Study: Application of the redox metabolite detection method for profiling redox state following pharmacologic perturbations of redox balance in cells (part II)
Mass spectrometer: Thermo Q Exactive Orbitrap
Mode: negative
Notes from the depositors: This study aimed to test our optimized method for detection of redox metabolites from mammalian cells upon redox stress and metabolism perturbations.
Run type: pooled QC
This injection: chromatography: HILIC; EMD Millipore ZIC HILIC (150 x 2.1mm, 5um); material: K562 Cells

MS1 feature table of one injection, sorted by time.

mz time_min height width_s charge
194.965 18.17 9.2e4 149 -
194.953 18.21 1.7e5 226 -
156.909 18.39 2.4e5 28 -
160.910 18.39 7.9e4 26 -
80.965 18.43 1.4e5 13 -
158.909 18.47 8.0e4 26 -
120.972 18.54 4.1e5 15 -
234.945 18.54 8.0e4 68 -
234.957 18.54 8.0e4 62 -
300.917 18.54 6.5e4 14 -
366.901 18.58 6.1e4 8 -
436.845 18.61 8.5e4 8 -
370.874 18.61 8.3e4 8 1
291.895 18.61 7.1e4 8 -
311.892 18.61 5.6e4 8 -
120.972 18.65 5.4e5 95 -
116.929 18.65 2.2e5 44 -
101.061 18.65 1.8e5 107 -
419.867 18.65 8.5e4 10 -
344.878 18.65 7.2e4 7 -
631.798 18.65 6.7e4 9 -
364.874 18.65 6.3e4 8 -
472.850 18.65 6.2e4 5 -
396.862 18.67 6.2e4 9 -
578.815 18.67 6.2e4 9 -
386.881 18.68 1.4e5 8 -
439.863 18.68 1.3e5 9 -
505.835 18.68 9.8e4 9 -
664.783 18.68 8.9e4 6 -
376.865 18.68 7.5e4 10 -
452.853 18.68 6.7e4 8 -
598.810 18.68 5.7e4 7 -
608.791 18.68 5.7e4 8 1
94.981 18.72 7.3e5 87 -
171.139 18.72 2.6e5 361 -
134.986 18.72 2.4e5 41 -
75.009 18.72 2.1e5 116 -
250.145 18.72 7.3e4 25 -
170.028 18.72 7.1e4 20 -
558.818 18.72 6.1e4 10 -
224.916 18.76 1.9e5 5 -
222.915 18.76 1.3e5 60 -
239.060 18.76 7.6e4 25 -
304.901 18.76 7.1e4 4 -
555.809 18.76 7.1e4 6 -
394.852 18.76 6.4e4 6 -
306.985 18.76 6.0e4 6 -
82.975 18.79 2.4e5 6 -
458.826 18.79 9.6e4 4 -
292.908 18.79 8.4e4 4 -
264.909 18.83 2.3e5 5 -
346.914 18.83 1.3e5 6 -
240.950 18.83 1.1e5 11 -
182.989 18.86 2.5e5 26 -
117.019 18.86 2.4e5 57 -
386.881 18.86 2.3e5 11 -
332.901 18.86 2.3e5 12 -
190.955 18.86 2.0e5 15 -
580.814 18.86 1.9e5 17 -
246.930 18.86 1.2e5 4 -
526.828 18.90 7.3e5 16 -
908.710 18.90 5.5e5 23 -
82.975 18.90 4.9e5 9 -
202.953 18.90 3.9e5 26 -
164.964 18.90 3.7e5 26 -
295.405 18.90 3.6e5 9 -
294.921 18.90 3.6e5 19 -
237.932 18.90 3.1e5 5 -
508.837 18.90 3.0e5 17 -
560.317 18.90 3.0e5 15 -
548.829 18.90 2.5e5 16 -
233.155 18.90 2.2e5 6 -
400.847 18.90 2.0e5 15 -
224.916 18.90 1.8e5 27 -
653.795 18.90 1.7e5 9 -
402.884 18.90 1.6e5 6 -
262.907 18.90 1.6e5 6 -
588.837 18.90 1.6e5 9 -
538.819 18.90 1.3e5 6 -
378.886 18.90 1.2e5 9 -
286.890 18.90 1.2e5 6 -
686.281 18.92 2.7e5 16 -
791.744 18.93 9.5e5 15 -
844.727 18.93 8.8e5 17 -
310.935 18.93 7.2e5 20 -
376.907 18.93 7.1e5 14 -
758.759 18.93 6.0e5 17 -
416.900 18.93 5.8e5 18 -
171.960 18.93 5.6e5 23 -
983.678 18.93 5.1e5 9 -
614.804 18.93 4.8e5 15 -
73.029 18.93 3.8e5 93 -
164.978 18.93 3.7e5 28 -
478.858 18.93 3.5e5 17 -
580.313 18.93 3.3e5 13 -
389.877 18.93 2.5e5 6 -
227.202 18.93 2.5e5 5 -
633.297 18.93 2.4e5 18 2
439.863 18.93 2.3e5 9 -
91.639 18.93 2.0e5 17 -
